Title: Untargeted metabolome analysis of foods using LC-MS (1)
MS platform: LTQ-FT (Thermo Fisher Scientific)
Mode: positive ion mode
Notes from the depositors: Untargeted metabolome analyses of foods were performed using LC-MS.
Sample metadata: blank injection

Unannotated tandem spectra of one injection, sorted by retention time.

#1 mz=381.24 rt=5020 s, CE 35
293.49 6
339.27 9
340.02 11
363.25 100
372.99 10

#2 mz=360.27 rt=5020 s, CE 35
150.81 8
155.35 6
177.09 5
190.96 4
193.06 8
235.41 4
251.09 21
252.22 17
275.31 9
289.19 6
303.16 5
310.21 6
311.05 11
324.43 8
329.00 6
342.26 100
343.26 8

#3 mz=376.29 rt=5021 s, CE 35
141.03 6
267.14 5
291.16 6
323.26 8
327.08 15
335.28 5
340.44 8
341.27 100
345.19 11
358.28 16
359.06 43

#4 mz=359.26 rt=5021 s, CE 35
187.09 7
229.21 6
251.30 16
261.38 4
265.38 28
313.41 7
323.32 6
328.33 9
340.75 20
341.36 100
349.97 11

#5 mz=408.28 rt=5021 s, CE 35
172.96 6
183.04 4
189.05 12
214.90 18
223.34 13
267.85 9
273.01 8
279.36 11
289.39 7
308.17 4
315.25 6
318.80 8
320.86 11
323.35 39
324.24 10
341.23 50
359.41 23
363.32 5
366.95 16
372.78 11
374.00 9
377.26 7
380.94 4
390.65 100
391.35 6

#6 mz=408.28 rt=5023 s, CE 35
132.78 12
163.38 13
166.94 8
173.06 8
185.11 15
195.26 7
211.02 14
225.30 7
226.96 7
228.84 13
244.69 12
255.16 6
258.90 8
265.61 8
269.54 9
291.26 31
299.21 6
323.31 44
325.29 9
341.29 100
349.52 8
359.10 16
372.75 7
373.35 17
375.94 7
389.66 16
390.28 81
391.17 29

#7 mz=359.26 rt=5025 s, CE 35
251.23 20
265.41 14
315.26 4
341.31 100

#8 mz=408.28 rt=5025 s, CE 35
175.10 7
186.99 16
195.18 5
198.82 9
238.73 11
243.39 11
265.40 28
273.18 30
279.56 16
283.13 8
323.10 51
335.88 14
337.35 5
341.43 66
343.19 16
355.46 4
358.61 29
359.21 4
362.29 5
366.85 30
370.28 9
373.17 21
390.15 100
391.39 8

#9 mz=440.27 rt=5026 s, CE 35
131.26 9
161.17 10
165.07 32
172.88 7
180.19 18
197.40 14
202.92 9
207.12 19
215.18 19
226.94 6
247.10 23
283.15 27
341.59 11
349.46 9
353.33 33
357.16 20
364.17 7
377.53 14
386.84 32
394.24 10
395.46 9
399.35 28
404.09 16
409.41 8
411.18 16
422.13 100
423.13 17
431.92 15

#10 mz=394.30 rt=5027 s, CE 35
174.99 15
176.07 10
215.94 9
256.47 56
271.25 11
277.40 26
282.08 17
309.34 33
326.35 7
327.50 34
331.86 9
340.44 28
341.46 100
352.82 20
353.46 42
358.29 8
359.07 20
363.17 28
376.32 63
377.46 73

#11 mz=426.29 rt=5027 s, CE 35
215.97 8
303.20 4
357.12 6
366.44 5
376.50 5
380.36 7
385.27 6
391.12 13
396.10 7
408.08 100
409.43 9
411.57 4
417.88 5

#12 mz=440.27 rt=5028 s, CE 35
163.04 14
174.95 25
192.98 13
201.29 27
225.34 23
231.31 16
277.45 21
280.06 16
302.34 11
341.23 34
352.19 81
369.19 22
378.26 12
381.24 7
394.48 14
399.34 32
405.35 100
422.48 93
423.19 74
425.05 27

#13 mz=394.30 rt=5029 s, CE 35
112.90 10
122.94 13
125.01 6
151.05 10
171.07 17
189.14 16
214.93 34
227.27 27
243.33 14
247.26 14
260.87 10
271.11 9
275.20 11
312.83 11
316.38 9
317.50 14
323.43 10
327.12 15
331.23 28
340.50 9
341.28 100
345.17 34
348.23 13
353.46 9
367.37 9
376.06 51
377.18 48
390.30 13

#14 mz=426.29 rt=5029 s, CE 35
251.12 14
283.22 100
289.87 16
308.94 11
314.13 39
339.26 24
344.14 25
351.87 50
379.90 41
390.58 62
395.42 21
402.48 18
408.23 71
409.16 25
411.41 13

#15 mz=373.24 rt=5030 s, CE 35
142.79 4
154.88 5
159.12 9
160.98 5
173.17 25
187.08 5
197.19 7
227.47 5
252.24 7
255.04 5
265.24 21
279.27 25
281.21 36
305.03 4
311.32 9
327.41 12
337.26 15
354.73 43
355.34 100
356.29 4
359.46 6
363.89 7

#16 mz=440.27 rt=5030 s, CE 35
145.09 19
146.99 7
173.08 11
215.05 8
229.13 9
231.39 9
235.29 24
257.23 9
267.31 10
270.69 12
285.24 8
309.14 7
314.69 10
337.51 9
341.29 7
344.19 12
353.51 38
355.49 19
363.55 14
375.81 18
381.38 8
391.02 10
394.10 16
396.55 9
404.96 29
422.09 100
422.70 11
433.14 12

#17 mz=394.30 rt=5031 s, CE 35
150.80 13
165.90 38
177.72 18
204.18 32
266.58 19
268.10 17
282.07 31
300.04 60
323.77 8
334.38 8
341.20 58
345.41 29
347.83 17
350.52 35
376.35 100

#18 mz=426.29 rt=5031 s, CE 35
123.13 6
147.16 8
180.22 5
195.29 5
206.26 4
251.43 11
253.54 5
267.34 26
273.38 5
284.11 12
288.41 5
293.79 13
298.99 5
315.89 8
322.09 11
325.61 10
326.32 10
332.22 9
334.45 8
338.26 9
352.35 7
370.33 11
378.96 7
381.75 4
391.15 8
402.65 7
408.17 100
409.36 5

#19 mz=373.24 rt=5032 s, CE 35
142.98 6
161.10 11
243.21 5
265.29 18
278.67 6
279.36 21
281.31 30
284.52 4
311.25 8
313.34 5
327.38 6
336.92 7
339.33 11
354.55 17
355.30 100
356.25 4
364.37 9

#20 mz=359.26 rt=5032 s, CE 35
122.96 6
135.13 5
151.07 8
155.08 7
165.03 4
194.89 8
238.95 5
241.07 5
247.16 5
251.33 6
252.12 21
254.28 6
263.76 4
266.33 6
275.13 10
289.26 5
293.21 12
310.67 14
316.36 6
325.24 9
328.66 13
341.56 23
342.31 100
343.19 28

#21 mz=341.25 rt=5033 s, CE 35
307.26 9
325.23 100

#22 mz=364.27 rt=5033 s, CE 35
110.94 13
113.35 15
122.78 10
126.99 13
133.09 16
137.07 27
155.03 10
159.04 20
161.10 23
163.15 21
175.15 17
189.09 30
207.27 29
229.13 18
233.16 17
243.20 23
274.68 11
277.00 13
279.24 23
318.25 21
323.13 27
328.05 16
329.20 12
333.25 36
336.94 22
345.88 100
347.17 46
354.74 34

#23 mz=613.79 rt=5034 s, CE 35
273.44 27
279.13 14
325.87 19
328.27 13
485.59 11
542.45 37
572.19 19
595.18 68
596.05 12
597.13 100

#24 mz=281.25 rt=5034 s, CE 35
95.29 7
109.01 8
122.97 8
137.10 6
140.98 7
149.14 7
161.04 11
163.14 6
169.06 7
181.05 8
182.92 8
185.18 6
189.01 7
193.13 5
197.14 7
199.17 13
206.89 8
208.33 7
210.99 6
221.08 5
223.11 16
225.15 13
239.08 12
240.16 6
245.23 65
249.92 9
263.26 100
272.30 5

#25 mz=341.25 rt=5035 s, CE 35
122.58 6
307.19 5
325.36 100

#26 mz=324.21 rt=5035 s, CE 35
268.14 100

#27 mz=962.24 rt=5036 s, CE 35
556.92 52
715.26 40
890.20 19
952.74 100
956.92 17

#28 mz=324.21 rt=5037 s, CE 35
268.17 100

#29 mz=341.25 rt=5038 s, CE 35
307.20 5
325.35 100

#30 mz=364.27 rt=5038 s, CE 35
104.79 15
120.87 12
128.68 7
135.09 8
136.99 10
138.88 10
149.12 12
175.03 11
185.31 7
193.34 17
209.14 8
209.85 7
210.81 7
225.10 13
230.11 18
235.45 17
273.03 7
277.32 8
279.04 43
300.51 13
323.29 9
325.06 14
326.81 9
328.29 8
346.02 100
346.88 61
347.56 22
348.63 14

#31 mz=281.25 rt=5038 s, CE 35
109.04 9
123.08 7
132.99 4
147.25 6
149.02 9
150.99 6
153.10 5
161.12 9
163.04 4
168.98 8
171.10 5
175.13 7
179.30 4
182.98 10
184.88 11
189.02 7
199.17 13
211.12 12
225.03 16
234.92 5
239.28 10
245.16 76
250.19 6
263.19 100

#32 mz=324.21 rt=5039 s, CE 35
268.14 100

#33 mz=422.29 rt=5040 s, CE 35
132.97 10
241.26 11
245.30 9
252.50 8
260.97 9
263.26 28
264.87 52
273.08 13
279.26 26
280.28 10
283.37 20
285.25 19
286.36 12
308.97 11
311.67 15
337.49 13
355.38 19
357.31 9
360.16 10
362.28 13
364.38 17
373.19 25
378.41 9
386.75 27
390.29 14
393.31 9
404.30 100
405.20 31

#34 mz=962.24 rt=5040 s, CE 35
619.88 47
793.54 10
944.29 100

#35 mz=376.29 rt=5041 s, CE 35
123.14 4
163.00 5
187.10 5
188.91 5
205.23 6
233.45 7
255.18 13
280.49 8
286.31 4
309.08 15
327.14 33
335.42 11
340.51 11
341.22 100
345.10 8
358.38 32
359.19 48

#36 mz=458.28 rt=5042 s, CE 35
152.13 8
181.21 6
196.44 5
205.25 9
207.02 6
209.28 5
229.06 6
265.08 6
321.09 5
326.29 13
353.46 5
371.42 7
373.90 19
378.55 10
381.22 9
385.41 9
387.15 5
398.12 23
405.00 25
409.26 19
412.09 9
413.01 21
421.55 8
422.84 12
427.19 21
434.59 16
440.23 94
441.38 100

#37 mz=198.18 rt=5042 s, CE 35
69.02 26
70.95 11
72.06 34
80.93 9
82.98 20
83.97 31
92.82 20
94.08 7
95.04 27
96.81 60
97.94 60
99.95 24
107.10 29
109.68 28
121.13 100
125.09 56
128.22 38
142.89 6
163.13 22
180.05 57
181.24 32

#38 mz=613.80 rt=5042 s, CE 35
174.24 13
286.88 11
307.34 34
311.46 48
319.28 17
323.23 24
359.95 55
361.53 100
365.02 38
377.58 34
399.00 11
446.33 12
472.31 12
481.41 17
490.00 13
493.70 12
510.04 36
519.31 11
525.81 11
555.57 23
563.96 12
568.07 61
577.06 16
577.75 27
585.46 35
595.50 54
596.42 72
597.51 90

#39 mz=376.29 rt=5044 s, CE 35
153.96 6
223.47 4
269.08 4
282.51 5
285.15 8
305.31 5
314.10 6
319.21 5
327.12 5
330.34 5
334.77 6
341.15 100
347.30 15
358.30 27
359.18 50
366.76 4

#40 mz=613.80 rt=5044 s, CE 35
221.06 9
225.26 10
234.99 7
270.91 13
295.34 5
309.38 18
310.89 17
360.05 5
374.36 15
385.28 9
425.31 18
439.73 20
444.87 10
451.72 11
470.11 14
491.23 20
492.61 5
512.27 13
514.58 12
537.49 11
555.42 13
556.96 6
568.07 11
587.39 10
593.89 22
595.18 41
596.37 100
597.28 22

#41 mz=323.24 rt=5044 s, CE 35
96.77 17
109.08 42
127.03 28
129.10 68
133.12 16
141.02 27
157.01 21
167.17 20
177.33 25
183.15 42
185.02 37
196.90 18
210.95 19
227.29 19
247.21 55
249.18 20
251.08 21
253.14 30
261.16 25
264.25 16
267.11 20
268.06 52
277.21 33
287.45 71
291.12 25
299.93 18
305.33 100
308.17 46

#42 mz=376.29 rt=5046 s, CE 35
135.11 8
138.73 5
184.76 4
187.89 7
193.27 11
197.21 13
241.39 8
264.48 10
273.50 5
277.28 5
285.76 7
291.23 7
303.83 8
309.43 8
313.11 11
317.24 5
323.37 9
324.66 6
327.12 38
329.34 8
334.82 10
340.57 31
341.37 100
345.11 17
355.17 15
356.14 18
358.28 36
359.13 78

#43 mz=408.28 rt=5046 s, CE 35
126.95 6
174.98 7
212.46 11
215.14 6
226.90 8
236.12 5
241.12 10
250.18 6
251.08 5
257.25 4
265.27 11
282.41 6
291.65 6
309.38 10
314.43 5
315.24 7
323.53 24
335.95 9
341.39 100
355.42 10
357.08 10
359.20 6
361.28 10
366.92 14
372.63 11
373.27 31
390.41 82
391.13 41

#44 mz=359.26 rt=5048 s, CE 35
247.21 5
251.25 21
265.25 10
323.14 8
341.23 100

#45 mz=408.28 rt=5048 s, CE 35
141.25 34
149.26 12
217.23 48
219.13 19
256.30 10
265.30 49
271.34 86
273.65 15
297.28 56
311.94 13
323.63 17
337.28 17
341.41 27
359.26 41
366.89 100
390.45 66
391.37 31

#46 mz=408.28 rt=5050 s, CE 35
137.36 6
211.17 6
215.00 9
229.28 8
231.27 9
247.11 6
265.08 27
271.53 15
279.33 9
280.28 6
297.41 15
313.41 8
323.44 35
328.83 7
331.67 12
341.36 100
349.24 9
356.84 10
358.89 24
359.50 11
362.31 17
364.54 25
372.32 9
373.04 7
376.90 17
390.24 96
391.13 23
391.76 8

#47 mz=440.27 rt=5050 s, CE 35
159.00 7
195.20 11
231.23 5
243.18 8
263.42 8
282.41 6
283.39 13
311.14 10
317.72 5
325.21 14
339.30 13
349.04 4
353.49 16
366.08 5
385.44 7
387.41 5
390.74 8
394.38 4
395.28 9
399.39 5
405.20 17
421.47 38
422.28 100
423.18 5
437.67 4

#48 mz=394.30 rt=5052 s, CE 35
115.02 6
143.09 18
147.29 5
161.04 7
165.19 11
241.43 7
259.03 7
271.37 6
282.91 11
311.42 12
312.24 16
323.48 56
324.38 5
333.47 23
341.36 100
345.27 8
359.14 22
363.26 8
365.82 9
375.57 12
376.22 100
377.18 38

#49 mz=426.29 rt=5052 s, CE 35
312.28 10
339.55 5
390.94 17
408.32 100

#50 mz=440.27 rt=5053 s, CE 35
127.04 7
137.23 8
149.12 9
153.22 11
161.27 8
163.05 16
197.43 10
209.12 15
231.14 11
243.23 22
245.05 4
265.11 25
268.14 14
271.16 30
353.13 21
364.00 5
370.83 8
386.98 62
404.89 47
408.81 4
421.70 61
422.36 100
423.44 31

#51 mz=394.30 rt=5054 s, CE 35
158.16 5
169.08 24
172.93 6
182.83 7
199.13 5
228.92 13
236.08 6
249.31 4
257.29 29
262.21 16
281.52 7
288.44 27
298.22 6
321.03 9
323.44 6
335.93 6
340.72 7
341.40 87
345.06 10
353.37 14
357.85 32
362.54 11
363.37 6
374.08 7
376.19 91
377.31 100
